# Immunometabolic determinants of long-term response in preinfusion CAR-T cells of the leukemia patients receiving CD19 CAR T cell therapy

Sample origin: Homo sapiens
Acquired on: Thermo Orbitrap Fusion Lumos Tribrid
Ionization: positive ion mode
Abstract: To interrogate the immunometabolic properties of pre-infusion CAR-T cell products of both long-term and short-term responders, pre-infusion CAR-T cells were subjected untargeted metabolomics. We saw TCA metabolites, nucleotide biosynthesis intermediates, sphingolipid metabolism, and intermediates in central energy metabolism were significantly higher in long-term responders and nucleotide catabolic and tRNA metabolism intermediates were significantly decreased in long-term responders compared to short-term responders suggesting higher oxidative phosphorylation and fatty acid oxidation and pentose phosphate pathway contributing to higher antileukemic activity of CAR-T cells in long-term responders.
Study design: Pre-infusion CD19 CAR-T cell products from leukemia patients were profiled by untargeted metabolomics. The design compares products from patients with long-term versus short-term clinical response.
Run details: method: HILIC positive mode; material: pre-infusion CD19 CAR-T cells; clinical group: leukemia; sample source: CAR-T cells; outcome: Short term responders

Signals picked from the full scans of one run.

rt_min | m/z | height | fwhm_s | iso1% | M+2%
6.51 | 230.9955 | 1.5e5 | 7 | - | -
6.51 | 357.1308 | 1.4e5 | 8 | - | -
6.51 | 385.1625 | 1.3e5 | 8 | - | -
6.51 | 339.1202 | 9.7e4 | 8 | - | -
6.52 | 375.0984 | 9.2e5 | 6 | 15 | -
6.52 | 264.0036 | 6.4e5 | 9 | 11 | 15
6.52 | 446.1356 | 5.9e5 | 6 | 23 | -
6.52 | 398.9233 | 5.4e5 | 3 | - | -
6.52 | 392.9065 | 5.3e5 | 6 | - | -
6.52 | 198.9708 | 4.5e5 | 7 | - | -
6.52 | 402.0981 | 3.8e5 | 6 | - | -
6.52 | 496.9003 | 2.4e5 | 6 | - | -
6.52 | 304.0617 | 2.3e5 | 3 | - | -
6.52 | 594.8774 | 2.2e5 | 4 | - | -
6.52 | 314.8984 | 2.0e5 | 8 | - | -
6.52 | 243.0014 | 1.8e5 | 7 | - | -
6.52 | 473.1352 | 1.6e5 | 6 | - | -
6.52 | 394.9048 | 1.4e5 | 8 | - | -
6.52 | 294.8735 | 1.3e5 | 8 | - | -
6.52 | 327.1207 | 1.1e5 | 9 | - | -
6.52 | 332.0562 | 1.1e5 | 6 | - | -
6.52 | 488.8307 | 1.1e5 | 6 | - | -
6.52 | 238.9248 | 9.5e4 | 7 | - | -
6.52 | 277.1047 | 8.8e4 | 9 | - | -
6.52 | 190.0033 | 8.8e4 | 7 | - | -
6.53 | 266.9530 | 9.1e5 | 6 | - | -
6.53 | 317.9238 | 6.4e5 | 6 | - | -
6.53 | 236.9265 | 4.4e5 | 6 | - | -
6.53 | 240.1725 | 2.9e5 | 8 | - | -
6.53 | 79.9896 | 2.4e5 | 5 | - | -
6.53 | 109.9166 | 1.1e5 | 4 | - | -
6.53 | 412.8758 | 1.0e5 | 6 | - | -
6.54 | 702.7539 | 1.7e5 | 4 | - | -
6.54 | 320.8769 | 1.6e5 | 4 | - | -
6.54 | 418.8940 | 1.2e5 | 5 | - | -
6.54 | 516.8713 | 1.2e5 | 5 | - | -
6.54 | 371.1012 | 1.1e5 | 19 | - | -
6.54 | 194.9458 | 1.0e5 | 5 | - | -
6.55 | 630.8222 | 9.8e5 | 4 | - | -
6.55 | 434.8678 | 9.2e5 | 4 | - | -
6.55 | 114.8928 | 7.8e5 | 6 | - | -
6.55 | 318.8787 | 6.2e5 | 4 | - | -
6.55 | 178.2823 | 5.4e5 | 3 | - | -
6.55 | 708.8278 | 4.6e5 | 4 | - | -
6.55 | 602.7807 | 4.5e5 | 4 | - | -
6.55 | 504.8037 | 4.4e5 | 4 | - | -
6.55 | 728.7992 | 3.8e5 | 3 | - | -
6.55 | 178.2861 | 3.6e5 | 4 | - | -
6.55 | 408.8247 | 2.9e5 | 5 | - | -
6.55 | 139.9146 | 2.8e5 | 12 | - | -
6.55 | 710.8265 | 2.7e5 | 4 | - | -
6.55 | 312.8454 | 2.3e5 | 5 | - | -
6.55 | 268.9511 | 2.3e5 | 6 | - | -
6.55 | 220.9016 | 2.1e5 | 4 | - | -
6.55 | 560.8835 | 2.1e5 | 4 | - | -
6.55 | 83.2228 | 2.0e5 | 4 | - | -
6.55 | 459.9576 | 1.9e5 | 6 | - | -
6.55 | 410.8791 | 1.9e5 | 6 | - | -
6.55 | 166.9507 | 1.8e5 | 5 | - | -
6.55 | 666.7601 | 1.6e5 | 4 | - | -
6.55 | 152.9351 | 1.6e5 | 5 | - | -
6.55 | 202.0887 | 1.5e5 | 5 | - | -
6.55 | 192.9663 | 1.4e5 | 5 | - | -
6.55 | 632.8217 | 1.4e5 | 2 | - | -
6.55 | 428.7649 | 1.4e5 | 5 | - | -
6.55 | 464.9048 | 1.4e5 | 4 | - | -
6.55 | 514.8341 | 1.4e5 | 2 | - | -
6.55 | 508.7997 | 1.3e5 | 4 | - | -
6.55 | 225.9701 | 1.3e5 | 6 | - | -
6.55 | 612.8092 | 1.2e5 | 2 | - | -
6.55 | 700.7572 | 1.1e5 | 3 | - | -
6.55 | 582.7714 | 1.1e5 | 5 | - | -
6.55 | 212.8697 | 9.8e4 | 5 | - | -
6.55 | 239.8896 | 8.9e4 | 5 | - | -
6.55 | 200.9688 | 8.8e4 | 6 | - | -
6.55 | 351.9965 | 8.7e4 | 4 | - | -
6.56 | 364.9300 | 5.6e5 | 5 | - | -
6.56 | 361.9806 | 4.8e5 | 7 | - | -
6.56 | 290.8837 | 4.7e5 | 6 | - | -
6.56 | 140.9363 | 4.6e5 | 5 | - | -
6.56 | 506.8014 | 4.3e5 | 4 | - | -
6.56 | 406.8269 | 4.2e5 | 5 | - | -
6.56 | 372.8294 | 3.9e5 | 5 | - | -
6.56 | 178.8735 | 3.7e5 | 6 | - | -
6.56 | 232.8110 | 3.4e5 | 7 | - | -
6.56 | 604.7788 | 3.2e5 | 4 | - | -
6.56 | 237.8916 | 2.9e5 | 6 | - | -
6.56 | 165.9303 | 2.8e5 | 6 | - | -
6.56 | 462.9073 | 2.7e5 | 5 | - | -
6.56 | 470.8061 | 2.4e5 | 4 | - | -
6.56 | 335.8688 | 2.4e5 | 6 | - | -
6.56 | 366.9279 | 2.1e5 | 5 | - | -
6.56 | 330.7882 | 2.0e5 | 5 | - | -
6.56 | 374.8274 | 1.9e5 | 4 | - | -
6.56 | 484.7943 | 1.9e5 | 5 | - | -
6.56 | 83.2243 | 1.7e5 | 4 | - | -
6.56 | 658.8605 | 1.6e5 | 5 | - | -
6.56 | 531.8239 | 1.4e5 | 4 | - | -
6.56 | 486.8373 | 1.4e5 | 3 | - | -
6.56 | 614.8474 | 1.3e5 | 4 | - | -
6.56 | 363.9787 | 1.3e5 | 6 | - | -
6.56 | 164.9351 | 1.2e5 | 6 | - | -
6.56 | 544.7609 | 1.2e5 | 6 | - | -
6.56 | 557.9345 | 1.1e5 | 5 | - | -
6.56 | 122.9245 | 9.5e4 | 5 | - | -
6.56 | 778.7234 | 9.1e4 | 4 | - | -
6.57 | 210.8727 | 2.3e5 | 5 | - | -
6.57 | 433.8460 | 1.7e5 | 5 | - | -
6.57 | 116.8908 | 1.3e5 | 6 | - | -
6.57 | 490.8832 | 1.2e5 | 5 | - | -
6.57 | 369.9148 | 9.1e4 | 7 | - | -
6.58 | 365.9206 | 2.0e5 | 8 | - | -
6.58 | 212.8519 | 1.8e5 | 8 | - | -
6.58 | 167.0484 | 1.1e5 | 5 | - | -
6.58 | 206.9820 | 1.0e5 | 7 | - | -
6.58 | 232.0737 | 1.0e5 | 5 | - | -
6.59 | 312.9024 | 4.3e5 | 8 | - | -
6.59 | 94.9295 | 3.6e5 | 9 | - | -
6.59 | 195.0530 | 2.8e5 | 3 | - | -
6.59 | 446.7839 | 1.3e5 | 7 | - | -
6.59 | 356.8553 | 1.1e5 | 3 | - | -
6.59 | 386.8170 | 1.1e5 | 6 | - | -
6.59 | 401.1571 | 9.0e4 | 8 | - | -
6.60 | 294.9295 | 4.3e5 | 8 | - | -
6.60 | 203.2230 | 2.7e5 | 11 | 11 | -
6.60 | 189.0524 | 1.1e5 | 9 | - | -
6.60 | 348.8068 | 9.9e4 | 5 | - | -
6.61 | 202.9692 | 2.6e5 | 6 | - | -
6.61 | 274.9208 | 1.2e5 | 5 | - | -
6.61 | 372.8429 | 9.9e4 | 9 | - | -
6.61 | 213.0232 | 9.7e4 | 5 | - | -
6.61 | 196.9524 | 9.0e4 | 5 | - | -
6.62 | 96.0443 | 3.3e5 | 25 | - | -
6.62 | 194.1176 | 1.8e5 | 14 | - | -
6.62 | 284.9724 | 1.3e5 | 5 | - | -
6.62 | 274.9097 | 1.0e5 | 9 | - | -
6.62 | 160.9013 | 2.2e5 | 7 | - | -
6.62 | 250.9791 | 1.2e5 | 5 | - | -
6.63 | 176.1394 | 1.3e5 | 6 | - | -
6.63 | 346.0066 | 9.3e4 | 5 | - | -
6.64 | 106.0862 | 2.6e5 | 10 | - | -
6.64 | 194.8549 | 1.8e5 | 13 | - | -
6.65 | 157.0971 | 5.0e5 | 6 | 9 | -
6.65 | 324.1837 | 9.7e4 | 12 | - | -
6.66 | 122.0964 | 7.2e5 | 9 | - | -
6.66 | 87.0916 | 5.0e5 | 4 | - | -
6.66 | 158.1539 | 1.1e5 | 19 | - | -
6.66 | 75.0997 | 8.7e4 | 13 | - | -
6.67 | 122.0811 | 4.2e5 | 3 | - | -
6.67 | 141.9833 | 9.5e4 | 12 | - | -
6.68 | 98.0712 | 2.2e5 | 9 | - | -
6.68 | 248.0297 | 1.5e5 | 10 | - | -
6.70 | 97.0760 | 4.3e5 | 6 | - | -
6.70 | 195.1227 | 2.5e5 | 18 | - | -
6.70 | 178.8810 | 9.4e4 | 7 | - | -
6.70 | 181.0285 | 6.9e5 | 14 | - | -
6.70 | 83.0603 | 6.9e5 | 7 | - | -
6.70 | 90.0913 | 3.9e5 | 26 | - | -
6.70 | 145.1336 | 2.6e5 | 9 | - | -
6.70 | 111.0552 | 2.2e5 | 21 | - | -
6.70 | 96.9217 | 1.5e5 | 9 | - | -
6.70 | 199.9990 | 1.2e5 | 16 | - | -
6.71 | 125.1074 | 3.0e5 | 19 | 9 | -
6.71 | 157.9746 | 2.6e5 | 13 | - | -
6.71 | 158.0125 | 2.3e5 | 14 | - | -
6.71 | 139.9878 | 2.2e5 | 13 | - | -
6.71 | 165.0509 | 1.6e5 | 14 | - | -
6.71 | 91.0502 | 1.2e5 | 9 | - | -
6.71 | 159.9700 | 1.0e5 | 13 | - | -
6.72 | 204.1230 | 8.9e5 | 7 | 12 | -
6.72 | 122.0964 | 8.2e5 | 16 | - | -
6.72 | 115.0865 | 8.1e5 | 31 | - | -
6.72 | 122.0812 | 6.5e5 | 12 | - | -
6.72 | 97.0759 | 3.8e5 | 2 | 11 | -
6.72 | 173.1284 | 3.7e5 | 122 | 11 | -
6.72 | 554.9053 | 1.2e5 | 14 | - | -
6.72 | 175.0012 | 1.2e5 | 13 | - | -
6.74 | 96.0443 | 3.5e5 | 11 | - | -
6.74 | 102.0549 | 9.1e4 | 20 | - | -
6.75 | 101.0709 | 2.9e5 | 19 | - | -
6.75 | 81.1342 | 2.5e5 | 3 | - | -
6.75 | 145.1336 | 2.5e5 | 11 | - | -
6.75 | 108.0807 | 8.9e4 | 19 | - | -
6.76 | 95.0603 | 3.1e5 | 16 | - | -
6.77 | 128.9534 | 9.0e4 | 8 | - | -
6.78 | 180.9785 | 2.0e5 | 11 | - | -
6.78 | 262.9815 | 1.4e5 | 9 | - | -
6.78 | 211.0123 | 1.1e5 | 16 | - | -
6.79 | 140.0018 | 8.4e5 | 15 | - | -
6.79 | 83.0603 | 7.5e5 | 9 | - | -
6.79 | 125.1302 | 5.1e5 | 3 | - | -
6.79 | 97.0759 | 4.6e5 | 4 | - | -
6.79 | 129.1022 | 4.0e5 | 25 | 9 | -
6.79 | 225.2075 | 3.0e5 | 16 | - | -
6.79 | 113.0709 | 2.9e5 | 56 | - | -
6.79 | 162.9069 | 2.3e5 | 10 | - | -
6.79 | 86.0600 | 1.4e5 | 44 | - | -
6.79 | 142.9481 | 9.4e4 | 12 | - | -
6.79 | 316.0825 | 9.1e4 | 12 | - | -
6.80 | 359.1245 | 6.5e5 | 13 | 19 | -
